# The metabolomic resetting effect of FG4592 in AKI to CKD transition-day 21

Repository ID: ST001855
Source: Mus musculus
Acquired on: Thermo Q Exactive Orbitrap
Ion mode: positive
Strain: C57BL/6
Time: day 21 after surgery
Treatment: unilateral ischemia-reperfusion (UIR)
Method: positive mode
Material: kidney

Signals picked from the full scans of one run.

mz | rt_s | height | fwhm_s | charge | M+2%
295.2 | 453 | 1.9e6 | 6 | - | -
102.1 | 453 | 1.8e6 | 6 | 1 | -
441.8 | 453 | 1.3e6 | 6 | - | -
144.1 | 453 | 6.4e5 | 6 | - | -
442.3 | 453 | 6.3e5 | 6 | - | -
187.1 | 453 | 2.8e5 | 11 | - | -
169.1 | 453 | 2.5e5 | 18 | - | -
127.0 | 454 | 1.3e6 | 64 | - | -
272.2 | 454 | 1.1e6 | 4 | - | -
284.2 | 454 | 3.9e5 | 8 | - | -
129.1 | 454 | 3.6e5 | 11 | - | -
171.1 | 454 | 3.6e5 | 40 | - | -
157.0 | 454 | 3.1e5 | 44 | - | -
284.5 | 454 | 2.9e5 | 8 | - | -
191.1 | 454 | 2.5e5 | 14 | - | -
111.1 | 456 | 5.4e5 | 17 | - | -
174.0 | 456 | 3.6e5 | 9 | 1 | -
112.0 | 456 | 3.0e5 | 33 | - | -
850.5 | 456 | 2.6e5 | 8 | 1 | -
110.5 | 456 | 2.6e5 | 26 | - | -
141.1 | 456 | 2.1e5 | 8 | - | -
137.1 | 456 | 2.1e5 | 24 | - | -
123.1 | 457 | 1.2e6 | 9 | 1 | -
287.1 | 457 | 2.6e5 | 423 | - | -
133.1 | 457 | 2.3e5 | 12 | - | -
163.0 | 457 | 1.9e5 | 152 | - | -
149.1 | 457 | 1.8e5 | 43 | - | -
171.1 | 459 | 2.0e6 | 6 | 1 | -
190.1 | 459 | 1.7e6 | 9 | - | -
144.1 | 459 | 9.6e5 | 15 | 1 | -
90.5 | 459 | 4.2e5 | 6 | - | -
134.1 | 459 | 3.5e5 | 8 | - | -
237.2 | 459 | 3.2e5 | 14 | - | -
141.1 | 459 | 2.7e5 | 21 | - | -
174.1 | 459 | 2.6e5 | 8 | - | -
147.0 | 459 | 2.6e5 | 6 | - | -
302.1 | 459 | 2.4e5 | 163 | - | -
263.1 | 459 | 2.2e5 | 9 | - | -
168.1 | 459 | 2.1e5 | 18 | - | -
102.0 | 460 | 1.2e6 | 27 | - | -
194.1 | 460 | 8.8e5 | 20 | - | -
199.2 | 460 | 5.8e5 | 86 | - | -
107.1 | 460 | 4.8e5 | 6 | - | -
151.1 | 460 | 4.5e5 | 6 | - | -
152.1 | 460 | 2.5e5 | 58 | - | -
211.1 | 460 | 2.1e5 | 9 | - | -
144.1 | 462 | 6.2e5 | 52 | 1 | -
139.0 | 462 | 5.4e5 | 28 | 1 | -
125.1 | 462 | 2.2e5 | 12 | - | -
137.1 | 462 | 1.9e5 | 14 | - | -
155.0 | 463 | 2.5e6 | 6 | - | -
288.2 | 463 | 1.9e6 | 8 | - | -
144.2 | 463 | 6.2e5 | 5 | 1 | -
151.1 | 463 | 5.7e5 | 21 | - | -
171.1 | 463 | 3.0e5 | 6 | - | -
171.1 | 463 | 2.9e5 | 8 | - | -
245.2 | 463 | 2.6e5 | 6 | - | -
246.7 | 463 | 2.4e5 | 6 | - | -
238.1 | 463 | 2.0e5 | 12 | - | -
139.1 | 463 | 2.0e5 | 9 | - | -
432.3 | 465 | 3.4e6 | 5 | - | -
205.1 | 465 | 1.8e6 | 9 | - | -
130.1 | 465 | 6.2e5 | 37 | - | -
107.1 | 465 | 5.7e5 | 25 | - | -
199.2 | 465 | 5.2e5 | 47 | - | -
220.1 | 465 | 3.2e5 | 6 | - | -
226.1 | 466 | 1.8e6 | 8 | 1 | 9
188.1 | 466 | 9.7e5 | 6 | - | -
104.1 | 466 | 9.6e5 | 46 | - | -
90.1 | 466 | 5.1e5 | 281 | - | -
169.1 | 466 | 2.4e5 | 28 | - | -
154.1 | 466 | 2.1e5 | 34 | - | -
102.1 | 468 | 1.9e6 | 8 | - | -
200.0 | 468 | 1.4e6 | 119 | - | -
166.1 | 468 | 8.5e5 | 15 | - | -
120.1 | 468 | 4.5e5 | 29 | - | -
267.2 | 468 | 3.8e5 | 8 | - | -
129.1 | 468 | 3.7e5 | 55 | - | -
292.2 | 468 | 3.6e5 | 15 | - | -
292.4 | 468 | 2.7e5 | 9 | - | -
312.2 | 468 | 2.6e5 | 8 | - | -
154.0 | 468 | 2.1e5 | 35 | - | -
132.1 | 469 | 3.2e6 | 15 | 1 | -
123.1 | 469 | 1.3e6 | 6 | - | -
102.0 | 469 | 1.1e6 | 8 | - | -
156.0 | 469 | 4.6e5 | 29 | 1 | -
146.1 | 469 | 4.4e5 | 87 | 1 | -
88.1 | 469 | 3.8e5 | 96 | - | -
126.1 | 469 | 3.5e5 | 6 | - | -
284.2 | 469 | 2.9e5 | 9 | - | -
169.1 | 469 | 2.6e5 | 9 | - | -
117.1 | 469 | 2.1e5 | 9 | - | -
180.1 | 471 | 3.5e6 | 6 | 1 | -
155.0 | 471 | 2.2e6 | 6 | 1 | 12
105.0 | 471 | 1.1e6 | 8 | - | -
118.1 | 471 | 1.0e6 | 6 | - | -
128.1 | 471 | 1.0e6 | 34 | - | -
144.1 | 471 | 8.5e5 | 6 | - | -
90.5 | 471 | 4.2e5 | 11 | - | -
181.1 | 471 | 2.6e5 | 9 | - | -
171.1 | 473 | 2.1e6 | 17 | - | -
123.1 | 473 | 1.3e6 | 8 | - | -
129.1 | 473 | 3.7e5 | 15 | - | -
125.1 | 473 | 2.1e5 | 14 | - | -
350.2 | 474 | 6.0e5 | 6 | - | -
138.1 | 474 | 4.0e5 | 26 | - | -
171.1 | 474 | 3.7e5 | 37 | - | -
699.4 | 474 | 3.6e5 | 8 | 1 | -
375.1 | 474 | 2.4e5 | 6 | - | -
205.1 | 476 | 1.7e6 | 6 | - | -
137.1 | 476 | 7.4e5 | 5 | - | -
130.1 | 476 | 6.0e5 | 14 | - | -
223.1 | 476 | 4.1e5 | 8 | - | -
416.2 | 477 | 2.8e6 | 11 | - | -
226.1 | 477 | 2.0e6 | 5 | 1 | -
151.1 | 477 | 4.9e5 | 15 | - | -
169.1 | 477 | 2.2e5 | 6 | - | -
205.1 | 479 | 2.2e6 | 23 | - | -
123.1 | 479 | 1.3e6 | 21 | 1 | -
90.5 | 479 | 4.7e5 | 11 | - | -
237.2 | 479 | 2.6e5 | 26 | - | -
136.1 | 479 | 2.1e5 | 6 | - | -
177.1 | 479 | 2.0e5 | 8 | - | -
219.1 | 479 | 1.9e5 | 8 | - | -
132.1 | 480 | 3.2e6 | 8 | 1 | -
102.1 | 480 | 1.7e6 | 6 | - | -
127.0 | 480 | 1.1e6 | 44 | - | -
144.1 | 480 | 9.6e5 | 20 | - | -
111.1 | 480 | 4.5e5 | 6 | - | -
119.1 | 480 | 2.9e5 | 43 | - | -
113.0 | 482 | 1.3e6 | 14 | - | -
119.1 | 482 | 2.5e5 | 17 | - | -
172.2 | 482 | 2.4e5 | 17 | - | -
137.1 | 482 | 2.0e5 | 12 | - | -
102.1 | 483 | 1.9e6 | 15 | - | -
102.0 | 483 | 1.3e6 | 51 | - | -
235.2 | 483 | 5.8e5 | 6 | - | -
187.1 | 483 | 2.6e5 | 9 | - | -
280.2 | 485 | 3.3e6 | 98 | - | -
258.1 | 485 | 8.8e5 | 5 | - | -
151.1 | 485 | 4.4e5 | 9 | - | -
141.1 | 485 | 2.8e5 | 9 | - | -
933.5 | 485 | 2.0e5 | 14 | - | -
171.1 | 486 | 2.1e6 | 9 | - | -
120.1 | 486 | 4.9e5 | 20 | - | -
129.1 | 486 | 3.6e5 | 8 | - | -
128.1 | 486 | 3.4e5 | 17 | - | -
162.1 | 486 | 2.8e5 | 15 | - | -
222.1 | 486 | 2.2e5 | 63 | - | -
117.1 | 486 | 2.1e5 | 17 | - | -
211.1 | 486 | 2.0e5 | 17 | - | -
100.1 | 486 | 1.8e5 | 23 | - | -
205.1 | 488 | 2.0e6 | 9 | - | -
111.1 | 488 | 1.5e6 | 5 | 1 | -
113.0 | 488 | 1.2e6 | 12 | - | -
144.1 | 488 | 9.5e5 | 6 | - | -
224.1 | 488 | 8.8e5 | 31 | - | -
151.1 | 488 | 5.3e5 | 11 | - | -
249.1 | 488 | 2.9e5 | 69 | 1 | -
169.1 | 488 | 2.5e5 | 53 | - | -
191.1 | 488 | 2.2e5 | 45 | - | -
183.1 | 488 | 2.0e5 | 6 | - | -
168.1 | 488 | 1.9e5 | 24 | - | -
129.1 | 489 | 3.4e5 | 12 | - | -
119.1 | 489 | 3.1e5 | 49 | - | -
238.1 | 489 | 2.1e5 | 8 | - | -
520.3 | 491 | 2.2e6 | 5 | - | -
205.1 | 491 | 1.9e6 | 6 | - | -
136.1 | 491 | 8.1e5 | 23 | - | -
141.1 | 491 | 2.9e5 | 14 | - | -
144.1 | 492 | 9.9e5 | 25 | - | -
102.1 | 492 | 8.6e5 | 6 | - | -
316.2 | 492 | 6.9e5 | 5 | - | -
90.5 | 492 | 4.2e5 | 12 | - | -
129.1 | 492 | 3.9e5 | 11 | - | -
172.1 | 492 | 3.2e5 | 11 | - | -
259.1 | 492 | 1.8e5 | 15 | - | -
170.1 | 494 | 2.5e6 | 6 | - | -
188.1 | 494 | 1.4e6 | 6 | 1 | -
210.1 | 494 | 1.2e6 | 9 | - | -
142.1 | 494 | 8.8e5 | 8 | - | -
172.1 | 494 | 8.6e5 | 8 | 1 | -
130.1 | 494 | 6.0e5 | 15 | - | -
233.2 | 494 | 5.8e5 | 6 | - | -
139.0 | 494 | 5.7e5 | 40 | - | -
199.2 | 494 | 5.3e5 | 14 | - | -
124.1 | 494 | 3.3e5 | 5 | - | -
157.0 | 494 | 3.2e5 | 34 | - | -
128.1 | 494 | 3.1e5 | 6 | - | -
187.1 | 494 | 3.1e5 | 9 | - | -
125.1 | 494 | 1.9e5 | 8 | - | -
154.1 | 494 | 1.9e5 | 18 | - | -
117.1 | 494 | 1.9e5 | 8 | - | -
206.1 | 495 | 2.4e5 | 14 | - | -
153.1 | 495 | 2.3e5 | 8 | - | -
125.1 | 495 | 2.2e5 | 17 | - | -
168.1 | 495 | 1.8e5 | 11 | - | -
123.1 | 497 | 1.3e6 | 6 | - | -
128.1 | 497 | 8.3e5 | 12 | - | -
223.1 | 497 | 4.4e5 | 26 | 1 | 20
110.5 | 497 | 3.3e5 | 37 | - | -
98.1 | 497 | 2.4e5 | 11 | - | -
102.1 | 499 | 1.8e6 | 21 | - | -
127.0 | 499 | 1.1e6 | 34 | - | -
332.9 | 499 | 7.6e5 | 6 | - | -
333.2 | 499 | 5.0e5 | 6 | - | -
498.8 | 499 | 2.4e5 | 6 | - | -
564.4 | 500 | 2.1e6 | 5 | - | -
102.1 | 500 | 1.7e6 | 5 | 1 | -
123.1 | 500 | 1.2e6 | 9 | - | -
152.1 | 500 | 2.6e5 | 9 | - | -
237.2 | 500 | 2.5e5 | 21 | - | -
137.1 | 500 | 2.1e5 | 12 | - | -
154.1 | 500 | 1.8e5 | 6 | - | -
194.1 | 502 | 2.3e6 | 6 | 1 | -
166.1 | 503 | 7.5e5 | 9 | - | -
136.1 | 503 | 7.4e5 | 8 | - | -
132.1 | 503 | 4.4e5 | 12 | - | -
157.0 | 503 | 3.1e5 | 6 | - | -
110.5 | 503 | 3.0e5 | 6 | - | -
136.1 | 503 | 2.2e5 | 9 | - | -
170.1 | 503 | 1.8e5 | 46 | - | -
205.1 | 505 | 2.1e6 | 18 | - | -
113.0 | 505 | 1.2e6 | 6 | - | -
224.1 | 505 | 8.0e5 | 11 | - | -
211.1 | 505 | 5.3e5 | 6 | 1 | -
90.5 | 505 | 4.3e5 | 17 | - | -
138.1 | 505 | 4.2e5 | 34 | - | -
171.1 | 505 | 4.0e5 | 34 | - | -
245.2 | 505 | 2.8e5 | 7 | - | -
153.1 | 505 | 2.1e5 | 253 | - | -
123.1 | 506 | 1.2e6 | 6 | - | -
127.0 | 506 | 1.1e6 | 23 | 1 | 29
128.1 | 506 | 8.9e5 | 21 | - | -
133.1 | 506 | 2.1e5 | 14 | - | -
154.1 | 506 | 2.1e5 | 20 | - | -
194.1 | 508 | 9.4e5 | 41 | - | -
144.1 | 508 | 5.8e5 | 18 | - | -
128.1 | 508 | 3.6e5 | 14 | - | -
191.1 | 508 | 2.5e5 | 30 | - | -
179.1 | 508 | 2.2e5 | 15 | - | -
127.0 | 509 | 8.8e5 | 9 | 1 | -
126.1 | 509 | 5.4e5 | 9 | 1 | 29
110.5 | 509 | 2.9e5 | 6 | - | -
160.1 | 509 | 2.2e5 | 26 | - | -
132.1 | 511 | 3.1e6 | 11 | - | -
171.1 | 511 | 2.1e6 | 20 | - | -
301.1 | 511 | 1.1e6 | 159 | - | -
166.1 | 511 | 8.8e5 | 40 | - | -
111.1 | 511 | 3.9e5 | 8 | - | -
157.0 | 511 | 3.0e5 | 12 | - | -
237.2 | 511 | 2.6e5 | 20 | - | -
117.1 | 511 | 2.3e5 | 24 | - | -
216.1 | 511 | 2.1e5 | 11 | - | -
125.1 | 511 | 2.0e5 | 8 | - | -
128.1 | 512 | 9.0e5 | 33 | - | -
105.0 | 512 | 3.1e5 | 8 | - | -
138.1 | 512 | 3.0e5 | 6 | - | -
357.2 | 514 | 2.6e6 | 6 | - | -
713.4 | 514 | 1.4e6 | 6 | 1 | -
123.1 | 514 | 1.2e6 | 5 | - | -
357.7 | 514 | 1.1e6 | 6 | - | -
194.1 | 514 | 8.7e5 | 17 | 1 | -
136.1 | 514 | 8.1e5 | 21 | - | -
107.1 | 514 | 4.8e5 | 8 | 1 | -
138.1 | 514 | 3.6e5 | 8 | - | -
98.0 | 514 | 2.6e5 | 307 | - | -
144.1 | 515 | 9.9e5 | 15 | - | -
90.5 | 515 | 4.3e5 | 20 | - | -
141.1 | 515 | 2.9e5 | 29 | - | -
205.1 | 517 | 1.9e6 | 8 | - | -
123.1 | 517 | 1.2e6 | 7 | - | -
194.1 | 517 | 8.5e5 | 11 | 1 | -
139.0 | 517 | 5.8e5 | 18 | - | -
151.1 | 517 | 5.0e5 | 15 | - | -
125.1 | 517 | 2.7e5 | 12 | - | -
99.1 | 517 | 2.0e5 | 37 | - | -
127.0 | 518 | 1.0e6 | 8 | - | -
199.0 | 518 | 2.4e5 | 188 | - | -
168.1 | 518 | 1.9e5 | 20 | - | -
421.2 | 520 | 2.9e6 | 5 | - | -
102.1 | 520 | 1.8e6 | 11 | - | -
204.1 | 520 | 1.7e6 | 8 | 1 | -
316.2 | 520 | 1.2e6 | 6 | - | -
652.4 | 520 | 8.8e5 | 8 | - | -
128.1 | 520 | 8.3e5 | 11 | - | -
166.1 | 520 | 7.8e5 | 9 | - | -
171.1 | 520 | 4.3e5 | 12 | - | -
204.1 | 521 | 3.6e6 | 6 | 1 | -
158.1 | 521 | 1.1e6 | 6 | - | -
260.2 | 521 | 3.4e5 | 5 | - | -
264.2 | 523 | 1.2e6 | 5 | - | -
295.2 | 523 | 1.1e6 | 5 | - | -
123.1 | 523 | 1.1e6 | 5 | - | -
151.1 | 523 | 5.4e5 | 6 | - | -
84.1 | 523 | 4.0e5 | 11 | - | -
88.1 | 523 | 4.0e5 | 33 | - | -
205.1 | 524 | 2.0e6 | 12 | - | -
244.1 | 524 | 1.9e6 | 6 | - | -
306.2 | 524 | 1.9e6 | 6 | - | -
186.1 | 524 | 4.6e5 | 8 | - | -
138.1 | 524 | 4.2e5 | 20 | - | -
211.1 | 524 | 3.1e5 | 23 | - | -
141.1 | 524 | 3.0e5 | 6 | - | -
110.5 | 524 | 2.8e5 | 15 | - | -
226.1 | 524 | 2.3e5 | 9 | - | -
137.1 | 524 | 2.0e5 | 24 | - | -
132.1 | 526 | 3.0e6 | 24 | 1 | -
113.0 | 526 | 1.3e6 | 17 | - | -
233.1 | 526 | 1.2e6 | 5 | - | -
166.1 | 526 | 8.3e5 | 6 | - | -
112.0 | 526 | 3.7e5 | 15 | - | -
169.1 | 526 | 2.5e5 | 11 | - | -
237.2 | 526 | 2.5e5 | 11 | - | -
155.1 | 526 | 2.4e5 | 14 | - | -
172.1 | 527 | 1.3e6 | 9 | 1 | -
111.1 | 527 | 4.2e5 | 17 | - | -
181.1 | 527 | 3.6e5 | 6 | - | -
217.2 | 527 | 3.2e5 | 11 | - | -
91.1 | 527 | 2.9e5 | 12 | - | -
651.1 | 527 | 2.4e5 | 9 | - | -
221.1 | 527 | 2.1e5 | 6 | - | -
243.2 | 530 | 2.3e6 | 7 | - | -
143.1 | 530 | 6.9e5 | 9 | - | -
129.1 | 530 | 3.5e5 | 20 | - | -
157.0 | 530 | 3.5e5 | 12 | - | -
705.3 | 530 | 3.0e5 | 12 | - | -
705.1 | 530 | 3.0e5 | 9 | - | -
650.9 | 530 | 2.5e5 | 6 | - | -
99.1 | 530 | 2.3e5 | 24 | - | -
705.0 | 530 | 2.1e5 | 24 | - | -
171.1 | 532 | 2.0e6 | 17 | - | -
123.1 | 532 | 1.2e6 | 12 | - | -
172.1 | 532 | 7.1e5 | 9 | - | -
119.1 | 532 | 2.7e5 | 33 | - | -
191.1 | 532 | 2.5e5 | 18 | - | -
769.1 | 532 | 2.3e5 | 14 | - | -
166.1 | 533 | 8.4e5 | 7 | - | -
224.1 | 533 | 7.5e5 | 26 | - | -
769.3 | 533 | 2.8e5 | 9 | - | -
237.2 | 533 | 2.5e5 | 9 | - | -
140.1 | 533 | 2.4e5 | 70 | - | -
846.0 | 533 | 2.3e5 | 11 | - | -
769.2 | 533 | 2.2e5 | 21 | - | -
222.1 | 533 | 1.8e5 | 18 | - | -
200.0 | 535 | 1.1e6 | 6 | - | -
127.0 | 535 | 1.0e6 | 76 | - | -
171.1 | 535 | 3.8e5 | 8 | - | -
129.1 | 535 | 3.5e5 | 76 | - | -
139.1 | 535 | 1.9e5 | 20 | - | -
204.1 | 537 | 1.2e6 | 5 | 1 | 22
194.1 | 537 | 7.4e5 | 17 | 1 | -
144.1 | 537 | 6.7e5 | 23 | - | -
139.0 | 537 | 6.0e5 | 9 | - | -
151.1 | 537 | 4.9e5 | 15 | - | -
114.1 | 537 | 4.4e5 | 142 | - | -
141.1 | 537 | 2.9e5 | 11 | - | -
755.0 | 537 | 2.5e5 | 26 | - | -
100.1 | 537 | 2.5e5 | 34 | - | -
154.0 | 537 | 2.3e5 | 70 | - | -
125.1 | 537 | 2.0e5 | 20 | - | -
705.4 | 537 | 2.0e5 | 23 | - | -
224.1 | 538 | 2.2e5 | 8 | - | -
182.2 | 540 | 3.1e6 | 8 | 1 | -
102.1 | 540 | 9.3e5 | 6 | 1 | -
705.2 | 540 | 2.7e5 | 33 | - | -
119.1 | 540 | 2.6e5 | 66 | - | -
133.1 | 540 | 2.2e5 | 14 | - | -
755.2 | 540 | 2.2e5 | 8 | - | -
704.9 | 540 | 2.0e5 | 18 | - | -
171.1 | 541 | 2.0e6 | 18 | - | -
113.0 | 541 | 1.3e6 | 20 | - | -
126.1 | 541 | 6.8e5 | 143 | - | -
139.0 | 541 | 6.5e5 | 14 | - | -
422.2 | 541 | 4.5e5 | 5 | - | -
88.1 | 541 | 4.1e5 | 21 | - | -
281.2 | 541 | 3.5e5 | 123 | - | -
421.2 | 543 | 2.7e6 | 9 | 1 | -
130.2 | 543 | 2.1e6 | 5 | - | -
144.1 | 543 | 1.0e6 | 28 | - | -
151.1 | 543 | 4.6e5 | 6 | - | -
830.4 | 543 | 3.1e5 | 6 | - | -
212.1 | 543 | 3.0e5 | 12 | - | -
230.1 | 543 | 2.7e5 | 9 | - | -
168.1 | 543 | 1.9e5 | 26 | - | -
149.1 | 543 | 1.9e5 | 44 | - | -
132.1 | 544 | 2.6e6 | 6 | - | -
136.1 | 544 | 7.8e5 | 6 | - | -
199.2 | 544 | 4.7e5 | 20 | - | -
191.1 | 544 | 2.5e5 | 15 | - | -
651.0 | 544 | 2.1e5 | 12 | - | -
117.1 | 544 | 2.1e5 | 14 | - | -
113.0 | 546 | 1.2e6 | 9 | - | -
130.1 | 546 | 5.9e5 | 52 | - | -
755.0 | 546 | 3.3e5 | 12 | - | -
187.1 | 546 | 3.2e5 | 26 | - | -
206.1 | 546 | 2.5e5 | 14 | - | -
172.1 | 546 | 2.0e5 | 8 | - | -
220.1 | 546 | 1.9e5 | 6 | - | -
238.1 | 547 | 2.3e6 | 8 | 1 | -
